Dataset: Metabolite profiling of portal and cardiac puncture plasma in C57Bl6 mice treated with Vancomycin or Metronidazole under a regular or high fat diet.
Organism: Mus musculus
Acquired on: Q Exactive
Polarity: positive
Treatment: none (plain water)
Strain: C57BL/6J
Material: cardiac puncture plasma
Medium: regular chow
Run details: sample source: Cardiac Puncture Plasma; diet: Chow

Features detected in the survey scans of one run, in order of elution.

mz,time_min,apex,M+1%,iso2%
156.138,1.76,1.0e6,-,-
389.287,1.76,1.0e6,21,-
218.137,1.76,8.9e5,-,-
462.275,1.76,4.1e5,-,-
265.102,1.76,3.8e5,-,-
253.178,1.76,3.4e5,-,-
249.147,1.76,2.7e5,-,-
401.339,1.76,2.5e5,-,-
120.044,1.76,2.5e5,-,-
432.189,1.76,2.3e6,27,-
483.254,1.76,1.4e6,-,-
406.277,1.76,1.2e6,21,-
378.210,1.76,1.1e6,-,-
346.220,1.76,1.0e6,21,-
371.276,1.76,9.0e5,25,-
389.251,1.76,7.4e5,-,-
361.183,1.76,6.7e5,-,-
364.230,1.76,5.3e5,-,-
279.111,1.76,5.0e5,-,-
325.197,1.76,4.6e5,-,-
397.219,1.76,3.4e5,-,-
129.090,1.76,2.8e5,-,-
411.234,1.76,2.8e5,-,-
269.209,1.76,2.1e5,-,-
288.215,1.76,2.1e5,-,-
210.111,1.76,1.9e5,-,-
447.256,1.77,1.8e6,25,-
178.085,1.77,1.1e6,-,-
315.178,1.77,7.8e5,-,-
228.158,1.77,7.2e5,-,-
246.168,1.77,6.5e5,-,-
508.205,1.77,3.8e5,-,-
357.261,1.77,1.1e6,21,-
375.271,1.77,9.1e5,21,-
332.204,1.77,8.0e5,-,-
273.204,1.77,6.9e5,26,-
304.173,1.77,6.4e5,-,-
119.085,1.77,6.3e5,-,-
327.214,1.77,5.5e5,-,-
375.235,1.77,5.0e5,-,-
423.196,1.77,4.1e5,-,-
203.127,1.77,4.1e5,-,-
364.194,1.77,3.6e5,-,-
297.204,1.77,3.3e5,-,-
333.188,1.77,3.3e5,-,-
255.194,1.77,2.5e5,-,-
152.106,1.77,2.5e5,-,-
448.184,1.77,2.3e5,-,-
415.229,1.78,2.4e6,21,-
417.282,1.78,1.1e6,17,-
641.255,1.78,1.0e6,-,-
350.215,1.78,8.6e5,23,-
357.225,1.78,7.3e5,-,-
329.147,1.78,5.4e5,-,-
476.282,1.78,3.9e5,-,-
274.163,1.78,3.8e5,-,-
631.234,1.78,3.6e5,45,-
306.225,1.78,3.0e5,-,-
157.121,1.78,2.7e5,-,-
309.204,1.78,2.3e5,-,-
241.178,1.78,2.4e6,20,-
276.215,1.78,1.2e6,19,-
392.261,1.78,6.2e5,35,-
311.182,1.78,5.6e5,-,-
378.246,1.78,4.8e5,-,-
409.180,1.78,4.3e5,-,-
295.188,1.78,4.2e5,-,-
144.981,1.78,3.0e5,-,-
83.085,1.78,2.6e5,-,-
390.209,1.79,1.5e6,20,-
469.238,1.79,1.5e6,24,-
455.222,1.79,1.1e6,24,-
97.101,1.79,5.9e5,-,-
318.189,1.79,5.3e5,-,-
132.044,1.79,4.9e5,-,-
115.075,1.79,4.2e5,-,-
143.106,1.79,4.0e5,-,-
423.211,1.79,3.9e5,-,-
210.148,1.79,3.8e5,-,-
303.287,1.79,2.9e5,-,-
181.121,1.79,2.8e5,-,-
395.165,1.79,2.8e5,-,-
365.192,1.79,2.6e5,-,-
239.163,1.79,2.0e6,17,-
320.241,1.79,6.9e5,-,-
254.137,1.79,6.0e5,-,-
274.199,1.79,5.4e5,-,-
313.139,1.79,4.2e5,-,-
221.116,1.79,3.6e5,-,-
375.152,1.79,3.0e5,-,-
359.204,1.79,2.9e5,-,-
268.153,1.79,2.8e5,-,-
272.184,1.79,2.6e5,-,-
520.506,1.79,2.5e5,-,-
336.199,1.79,2.4e5,-,-
401.214,1.80,2.4e6,25,-
269.127,1.80,1.5e6,-,-
451.270,1.80,9.5e5,-,-
329.193,1.80,8.3e5,-,-
419.225,1.80,8.0e5,-,-
232.153,1.80,7.0e5,-,-
538.517,1.80,5.2e5,46,-
301.162,1.80,4.5e5,-,-
282.168,1.80,2.6e5,-,-
293.172,1.80,2.6e5,-,-
442.210,1.80,2.2e5,-,-
219.100,1.80,2.0e5,-,-
491.282,1.80,1.9e5,-,-
387.199,1.80,1.6e6,20,-
223.132,1.80,1.1e6,-,-
406.314,1.80,9.1e5,27,-
281.172,1.80,6.9e5,-,-
376.194,1.80,6.7e5,-,-
122.059,1.80,5.3e5,-,-
202.016,1.80,4.7e5,-,-
341.230,1.80,4.3e5,-,-
146.059,1.80,3.9e5,-,-
508.309,1.80,3.6e5,-,-
473.272,1.80,2.6e5,-,-
223.060,1.80,2.5e5,-,-
226.011,1.80,2.4e5,-,-
640.320,1.80,2.2e5,-,-
376.230,1.80,2.1e5,-,-
369.187,1.80,1.8e5,-,-
453.164,1.80,5.2e5,-,-
237.111,1.80,5.1e5,-,-
313.161,1.80,2.0e5,-,-
422.235,1.81,1.7e6,-,-
175.096,1.81,4.7e5,-,-
207.137,1.81,3.1e5,-,-
389.168,1.81,2.4e5,-,-
711.365,1.81,2.2e5,-,-
284.183,1.81,2.0e5,-,-
83.616,1.81,1.9e5,-,-
135.080,1.81,2.6e6,11,-
437.191,1.81,2.2e6,25,-
222.057,1.81,2.1e6,-,-
225.147,1.81,1.1e6,-,-
441.206,1.81,8.7e5,-,-
256.153,1.81,8.1e5,-,-
295.115,1.81,7.2e5,-,-
111.020,1.81,5.7e5,-,-
370.105,1.81,3.3e5,-,-
112.017,1.81,2.5e5,-,-
240.122,1.81,2.5e5,-,-
195.137,1.81,2.4e5,-,-
279.193,1.81,2.2e5,-,-
233.130,1.81,2.1e5,-,-
300.179,1.81,2.0e5,-,-
460.266,1.82,2.7e6,-,-
157.085,1.82,1.2e6,-,-
278.194,1.82,1.1e6,-,-
397.198,1.82,9.4e5,30,-
227.163,1.82,8.3e5,-,-
427.191,1.82,5.3e5,-,-
275.256,1.82,4.7e5,-,-
262.199,1.82,3.4e5,-,-
625.260,1.82,3.3e5,-,-
381.214,1.82,2.7e5,-,-
83.060,1.82,2.7e5,-,-
392.298,1.82,2.6e5,-,-
357.142,1.82,2.6e5,-,-
421.229,1.82,2.5e5,-,-
245.173,1.82,1.6e6,16,-
299.183,1.82,1.1e6,-,-
283.150,1.82,9.7e5,20,-
286.163,1.82,7.7e5,-,-
369.222,1.82,5.8e5,-,-
193.121,1.82,4.4e5,-,-
287.147,1.82,4.3e5,-,-
173.132,1.82,3.8e5,-,-
423.239,1.82,3.8e5,-,-
405.209,1.82,3.7e5,-,-
322.183,1.82,3.0e5,-,-
73.544,1.82,2.4e5,-,-
193.158,1.82,2.4e5,-,-
246.132,1.82,1.9e5,-,-
103.800,1.82,1.9e5,-,-
198.184,1.83,1.1e6,18,-
239.126,1.83,1.0e6,11,-
285.092,1.83,9.0e5,23,-
267.157,1.83,7.5e5,-,-
248.184,1.83,6.1e5,-,-
270.168,1.83,4.4e5,-,-
435.244,1.83,3.7e5,-,-
218.116,1.83,3.7e5,-,-
270.130,1.83,3.4e5,-,-
299.137,1.83,2.9e5,-,-
202.143,1.83,2.6e5,-,-
302.194,1.83,2.2e5,-,-
348.199,1.83,2.2e5,-,-
391.193,1.83,2.2e5,-,-
90.014,1.83,1.9e5,-,-
408.220,1.83,1.1e6,-,-
253.142,1.83,1.1e6,-,-
211.132,1.83,9.0e5,12,-
209.152,1.83,7.5e5,-,-
260.184,1.83,6.1e5,-,-
109.101,1.83,5.9e5,-,-
107.085,1.83,3.5e5,-,-
